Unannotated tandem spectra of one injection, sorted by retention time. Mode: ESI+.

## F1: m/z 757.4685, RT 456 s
tall (> 50 %): 757.471 | medium (10–50 %): 365.136 | short (≤ 10 %): 161.060 270.133 337.103 421.224 475.258 525.278 753.421 755.409

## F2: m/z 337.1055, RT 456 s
tall (> 50 %): 337.106 | medium (10–50 %): 335.122 | short (≤ 10 %): 133.104 164.109 221.121 265.165 315.190 320.291 321.245 335.180 335.219 335.293

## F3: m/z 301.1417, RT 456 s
tall (> 50 %): 301.142 | medium (10–50 %): 299.164 | short (≤ 10 %): 121.103 133.100 163.948 171.121 172.093 200.082 200.203 235.133 258.154 258.248 259.163 261.093 265.253 281.306 282.277 287.201 299.079 299.203

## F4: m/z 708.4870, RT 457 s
tall (> 50 %): 365.141 708.487 | medium (10–50 %): 121.064 147.089 165.091 175.109 184.075 185.087 224.199 233.185 277.213 321.253 337.104 366.144 458.442 706.563

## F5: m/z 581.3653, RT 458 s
tall (> 50 %): 581.366 | medium (10–50 %): 301.141 | short (≤ 10 %): 112.078 156.074 170.092 179.037 183.101 184.080 186.085 243.118 253.169 289.198 293.206 299.160 302.140 303.142 305.208 317.263 322.191 331.179 347.170 561.402 577.404 578.325 578.417 578.894 579.282 579.415

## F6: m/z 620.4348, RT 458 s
tall (> 50 %): 620.432 | medium (10–50 %): 133.087 184.073 233.194 277.217 278.220 295.221 337.103 338.117 365.139 603.412 604.415 617.422 | short (≤ 10 %): 121.064 148.087 156.077 185.077 246.115 269.206 293.186 335.124 343.218 345.240 367.133 376.731 424.173 497.758 604.504

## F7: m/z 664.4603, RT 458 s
tall (> 50 %): 664.463 | medium (10–50 %): 133.086 233.191 266.243 277.213 333.164 337.106 365.136 366.141 465.221 647.428 662.372 | short (≤ 10 %): 163.068 255.133 353.224 355.224 398.710 619.354

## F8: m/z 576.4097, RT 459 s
tall (> 50 %): 576.410 | medium (10–50 %): 133.086 149.024 233.190 250.884 301.141 365.135 445.711 447.257 559.379 560.400 561.400 | short (≤ 10 %): 121.063 147.077 150.067 159.125 233.091 278.217 297.252 299.210 302.142 309.201 318.227 345.222 366.149 393.375 411.259 448.254

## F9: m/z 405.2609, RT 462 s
tall (> 50 %): 405.262 | short (≤ 10 %): 102.995 140.962 161.059 163.079 195.173 209.188 211.126 242.138 280.178 293.131 313.709 346.257 349.257 350.335 402.337 403.217 403.240 403.308

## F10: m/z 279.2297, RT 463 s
tall (> 50 %): 149.024 | medium (10–50 %): 279.228 | short (≤ 10 %): 78.012 109.063 112.074 121.029 124.081 136.089 137.097 142.081 150.030 151.030 178.162 179.184 180.116 191.187 205.087 210.177 220.203 221.110 222.195 224.092 224.206 252.229 261.220 277.181 277.222 277.252

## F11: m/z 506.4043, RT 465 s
tall (> 50 %): 506.406 | medium (10–50 %): 104.106 132.102 251.200 301.141 504.344 | short (≤ 10 %): 100.881 125.009 184.077 221.995 237.190 273.149 277.191 278.191 283.220 295.220 297.239 302.147 335.160 378.130 400.248 400.313 414.923 429.198 445.269 448.735 485.276 486.342

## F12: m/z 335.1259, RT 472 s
tall (> 50 %): 335.126 | medium (10–50 %): 333.170 | short (≤ 10 %): 137.137 233.176 244.119 263.237 280.258 295.226 314.143 315.187 319.264 319.747 333.245 333.340

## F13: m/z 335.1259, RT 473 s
tall (> 50 %): 335.124 | medium (10–50 %): 333.168 333.239 | short (≤ 10 %): 91.052 143.088 149.059 161.100 175.110 176.113 177.057 189.127 200.902 221.122 277.144 280.271 281.272 293.167 295.175 315.234 315.300 319.198 319.221 319.267 320.346 333.331

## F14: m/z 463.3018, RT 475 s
tall (> 50 %): 463.301 | medium (10–50 %): 187.114 209.190 316.190 | short (≤ 10 %): 83.993 143.072 156.076 182.190 201.096 227.007 230.139 231.061 301.155 330.309 334.719 365.201 385.190 403.345 444.374 445.359 460.260 461.275

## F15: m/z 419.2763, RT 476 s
tall (> 50 %): 209.191 419.276 | medium (10–50 %): 209.221 210.192 301.139 | short (≤ 10 %): 91.057 107.085 111.079 121.063 133.087 149.027 156.982 209.134 209.160 235.066 294.138 325.169 327.770 345.189 382.750 398.106 403.332 417.304 417.371

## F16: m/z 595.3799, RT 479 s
tall (> 50 %): 595.379 | short (≤ 10 %): 184.075 221.122 227.200 283.225 284.230 294.349 296.139 301.142 302.146 311.201 317.209 317.245 318.208 321.244 333.169 335.130 337.105 338.109 365.144 373.176 375.160 375.208 382.761 458.800 469.242 509.275 553.278

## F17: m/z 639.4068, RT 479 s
tall (> 50 %): 639.407 | medium (10–50 %): 365.134 | short (≤ 10 %): 173.084 184.071 186.084 271.108 271.156 283.222 287.158 301.131 303.251 327.244 337.108 350.339 353.242 359.253 367.098 379.221 391.206 400.335 410.696 415.190 458.263 553.327 604.300 636.398 636.453 637.459

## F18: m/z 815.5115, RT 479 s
tall (> 50 %): 815.510 | medium (10–50 %): 184.077 | short (≤ 10 %): 367.219 811.533 812.568

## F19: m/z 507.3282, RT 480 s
tall (> 50 %): 507.329 | medium (10–50 %): 301.141 | short (≤ 10 %): 104.108 142.063 156.073 169.096 184.074 222.114 223.210 233.077 261.168 266.255 273.256 283.226 287.236 291.128 298.244 299.159 301.179 302.146 311.284 319.153 365.307 365.346 405.730 421.219 423.232 427.165

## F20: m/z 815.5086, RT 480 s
tall (> 50 %): 815.513 | medium (10–50 %): 811.559 | short (≤ 10 %): 111.061 184.072 337.104 419.170 474.784 507.289 555.254 812.567

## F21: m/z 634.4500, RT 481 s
tall (> 50 %): 634.452 | medium (10–50 %): 125.003 136.122 184.073 247.203 327.200 337.107 365.139 369.227 397.226 414.064 428.131 553.290 617.421 618.421 632.404 | short (≤ 10 %): 191.109 233.084 257.116 291.242 324.335 325.328 333.152 338.112 373.141 491.287

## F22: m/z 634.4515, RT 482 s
tall (> 50 %): 337.104 634.453 | medium (10–50 %): 135.082 149.092 184.072 196.072 225.177 247.207 283.217 306.323 307.321 319.233 322.210 324.314 336.283 348.218 357.169 365.214 366.150 366.196 375.212 421.220 617.437 618.432 618.491

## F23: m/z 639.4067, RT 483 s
tall (> 50 %): 639.408 | short (≤ 10 %): 152.065 184.075 200.105 215.090 287.149 306.314 312.178 313.170 315.171 327.183 327.246 329.154 331.172 337.117 343.200 365.133 367.352 413.255 417.249 513.278 553.291 567.317 606.249 635.444 636.349 636.455 637.456

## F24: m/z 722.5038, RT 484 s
tall (> 50 %): 722.504 | medium (10–50 %): 133.088 163.113 177.111 184.072 209.190 247.203 290.257 337.104 338.346 350.190 365.131 365.195 402.234 426.236 466.736 518.337 523.330 705.478 706.478 719.505

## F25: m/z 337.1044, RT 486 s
tall (> 50 %): 337.104 | medium (10–50 %): 111.078 | short (≤ 10 %): 75.070 105.064 109.100 196.010 197.064 262.181 285.153 295.224 299.169 318.315 321.305 335.128 335.171 335.259 335.292

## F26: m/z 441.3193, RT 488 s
tall (> 50 %): 231.173 | medium (10–50 %): 209.192 223.208 232.177 249.182 | short (≤ 10 %): 135.030 143.091 175.151 208.134 209.120 210.190 219.170 221.197 233.156 235.168 250.188 258.107 283.085 289.211 315.180 316.191 324.677 346.257 349.242 396.210 422.369 439.241 439.297

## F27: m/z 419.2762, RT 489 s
tall (> 50 %): 209.191 419.278 | medium (10–50 %): 210.195 | short (≤ 10 %): 97.068 111.078 112.056 113.066 119.082 125.098 147.084 158.053 159.115 162.097 165.166 171.067 197.159 211.189 213.228 223.208 229.122 293.136 294.128 333.164 333.774 351.193 400.286 401.277 417.304

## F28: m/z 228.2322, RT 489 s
tall (> 50 %): 228.232 | medium (10–50 %): 151.036 209.155 | short (≤ 10 %): 79.985 214.789 219.124

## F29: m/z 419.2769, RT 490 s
tall (> 50 %): 419.278 | medium (10–50 %): 209.191 | short (≤ 10 %): 109.101 111.077 112.047 112.063 140.996 142.060 163.091 171.062 197.154 200.100 201.097 209.122 210.194 211.192 223.207 224.209 228.228 273.188 276.151 293.135 303.230 333.167 339.183 345.189 364.035 416.292

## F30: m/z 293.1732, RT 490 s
tall (> 50 %): 293.174 | medium (10–50 %): 291.227 | short (≤ 10 %): 99.042 108.080 109.100 121.098 127.079 130.058 167.183 173.102 182.158 193.186 196.173 221.115 235.136 235.173 237.201 238.219 253.242 273.183 273.260 275.166 277.255 291.155 291.193 291.265

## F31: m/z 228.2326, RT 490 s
tall (> 50 %): 228.232 | medium (10–50 %): 226.188 | short (≤ 10 %): 119.138 121.065 133.101 177.023 185.128 201.128 210.162 226.217

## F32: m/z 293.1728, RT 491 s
tall (> 50 %): 293.173 | short (≤ 10 %): 121.103 122.097 124.078 126.090 135.114 137.132 145.081 149.092 151.112 181.052 182.150 203.111 227.100 231.168 234.226 235.211 238.215 245.216 262.251 266.251 270.175 275.238 277.218 277.247 279.170 291.192 291.236

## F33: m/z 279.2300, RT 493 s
tall (> 50 %): 149.024 | medium (10–50 %): 223.207 261.227 277.218 277.254 279.231 | short (≤ 10 %): 109.070 112.074 121.099 123.117 126.094 136.111 137.121 146.118 150.025 153.122 167.038 177.126 205.083 205.165 219.138 222.101 233.155 261.180 263.241 263.713 265.188 268.169

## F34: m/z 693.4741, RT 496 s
tall (> 50 %): 693.476 | medium (10–50 %): 184.076 337.104 352.360 375.248 467.247 | short (≤ 10 %): 223.274 245.121 313.244 342.272 344.331 348.318 365.135 379.211 387.270 401.248 413.275 691.508

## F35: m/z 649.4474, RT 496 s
tall (> 50 %): 649.447 | medium (10–50 %): 337.105 | short (≤ 10 %): 184.076 278.175 292.185 297.238 306.294 311.255 321.238 338.110 339.227 346.307 348.184 363.218 365.134 376.243 377.251 395.223 403.257 413.260 438.349 453.255 516.333 631.439 646.477 647.401

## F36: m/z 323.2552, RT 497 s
tall (> 50 %): 306.316 | medium (10–50 %): 307.317 308.326 321.240 323.256 | short (≤ 10 %): 223.204 265.215 285.271 289.286 303.231 303.273 304.292 305.292 307.271 318.775

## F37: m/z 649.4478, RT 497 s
tall (> 50 %): 649.447 | medium (10–50 %): 297.241 337.102 338.108 | short (≤ 10 %): 125.003 184.073 277.114 321.247 324.324 332.266 341.198 343.218 344.276 347.259 349.173 351.148 352.359 361.262 363.255 371.206 376.246 381.284 398.213 429.235 467.375 513.350 646.406 647.511

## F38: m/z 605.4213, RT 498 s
tall (> 50 %): 605.423 | short (≤ 10 %): 118.073 123.080 133.093 184.072 261.138 276.261 284.266 297.239 298.245 301.141 306.313 307.234 309.281 311.260 316.286 317.238 321.239 323.168 324.256 333.168 333.221 337.103 339.217 433.228 587.416 602.896

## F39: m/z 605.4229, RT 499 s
tall (> 50 %): 605.424 | medium (10–50 %): 297.242 298.246 323.252 333.167 337.108 | short (≤ 10 %): 113.098 184.078 297.197 301.146 306.312 311.265 320.262 321.236 324.332 328.234 331.227 331.257 336.210 341.265 385.239 435.766 454.771 460.361 463.346 601.301 602.471 603.459

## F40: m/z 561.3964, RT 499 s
tall (> 50 %): 561.395 | short (≤ 10 %): 169.091 170.094 223.205 236.128 238.163 275.264 277.212 293.248 297.186 297.239 309.287 310.242 322.219 323.260 324.260 333.163 333.275 337.108 337.206 339.239 341.210 341.253 352.354 400.276 465.234 543.399

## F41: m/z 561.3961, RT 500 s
tall (> 50 %): 561.397 | medium (10–50 %): 297.241 337.105 | short (≤ 10 %): 136.080 179.022 223.200 239.200 251.175 269.289 289.165 293.050 321.237 321.742 324.340 329.193 337.214 338.107 339.192 340.181 349.161 352.255 445.317 446.829 481.299 543.403 545.299 558.340 559.401

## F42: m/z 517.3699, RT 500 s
tall (> 50 %): 297.241 517.372 | medium (10–50 %): 293.245 298.244 | short (≤ 10 %): 126.137 149.163 223.206 257.201 292.195 294.272 295.226 295.268 299.249 309.277 311.186 317.309 357.231 359.218 376.361 390.324 400.364 412.355 478.394 479.388 497.404 514.410 515.370 515.416

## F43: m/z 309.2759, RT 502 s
tall (> 50 %): 223.209 237.115 255.123 307.266 | medium (10–50 %): 52.976 101.864 109.106 111.041 121.103 137.063 181.121 183.105 191.102 198.116 205.122 209.150 210.125 219.104 224.201 258.718 276.261 279.204 283.179 289.298 291.262 294.181 294.311 307.230

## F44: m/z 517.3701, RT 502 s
tall (> 50 %): 297.241 517.371 | medium (10–50 %): 223.209 293.214 293.245 294.279 298.242 478.388 514.416 | short (≤ 10 %): 177.913 195.011 200.100 205.150 209.190 230.059 280.708 294.171 295.226 299.163 299.246 309.281 362.278 372.262 385.319 480.405 496.411 497.400 515.413

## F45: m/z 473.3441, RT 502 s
tall (> 50 %): 473.345 | medium (10–50 %): 223.207 245.187 251.202 253.214 | short (≤ 10 %): 107.047 161.076 184.142 189.058 220.165 225.080 237.224 239.206 245.233 249.184 253.162 262.182 268.179 277.197 337.677 362.194 362.312 364.773 370.240 370.273 370.776 459.300 471.369

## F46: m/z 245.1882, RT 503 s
tall (> 50 %): 245.187 | medium (10–50 %): 243.173 243.251 | short (≤ 10 %): 143.089 145.099 147.118 171.122 173.096 173.128 185.093 187.148 193.902 194.132 201.115 203.109 203.143 212.141 243.107

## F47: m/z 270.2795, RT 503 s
tall (> 50 %): 270.280 | medium (10–50 %): 95.085 191.176 | short (≤ 10 %): 97.084 102.088 111.117 133.066 145.098 152.153 153.171 155.141 158.156 184.075 187.143 199.146 209.191 210.185 213.096 217.197 231.175 233.185 233.227 251.239 253.248 268.193 268.255

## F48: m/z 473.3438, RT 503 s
tall (> 50 %): 473.343 | medium (10–50 %): 223.207 225.074 253.213 | short (≤ 10 %): 133.067 139.077 149.061 164.115 199.107 224.212 246.199 248.210 249.182 249.221 250.199 251.203 255.182 260.047 261.181 267.196 281.146 335.160 361.267 370.787 431.370 455.311 471.426 471.811

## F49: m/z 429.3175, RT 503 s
tall (> 50 %): 429.317 | medium (10–50 %): 209.189 223.209 | short (≤ 10 %): 100.929 133.096 175.083 207.117 207.173 209.153 210.197 213.094 223.247 224.205 231.166 235.206 283.353 303.203 315.243 316.176 316.682 329.204 387.239 389.254 407.325 409.320 426.212 427.280 427.324

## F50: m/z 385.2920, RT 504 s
tall (> 50 %): 385.292 | short (≤ 10 %): 95.082 105.066 170.116 181.046 199.066 223.204 229.217 282.142 325.250 331.344 338.172 349.336 350.329 351.777 368.179 369.282 383.221 383.266

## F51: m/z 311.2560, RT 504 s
tall (> 50 %): 311.256 | medium (10–50 %): 237.111 309.203 309.244 309.278 | short (≤ 10 %): 58.019 111.044 147.091 149.025 153.060 153.087 161.103 167.100 175.137 179.127 194.111 199.031 209.115 211.152 238.115 255.123 263.241 269.180 286.192 291.268 292.262 294.313 295.199

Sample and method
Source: Tunicata
Instrument: Bruker Maxis qTOF
Preparation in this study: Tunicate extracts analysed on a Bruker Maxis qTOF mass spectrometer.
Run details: method: Bruker Maxis qTOF; setting: South Africa marine collection; material: tunicate extract
Dataset: South African Tunicate Collection
Tags: Tunicates
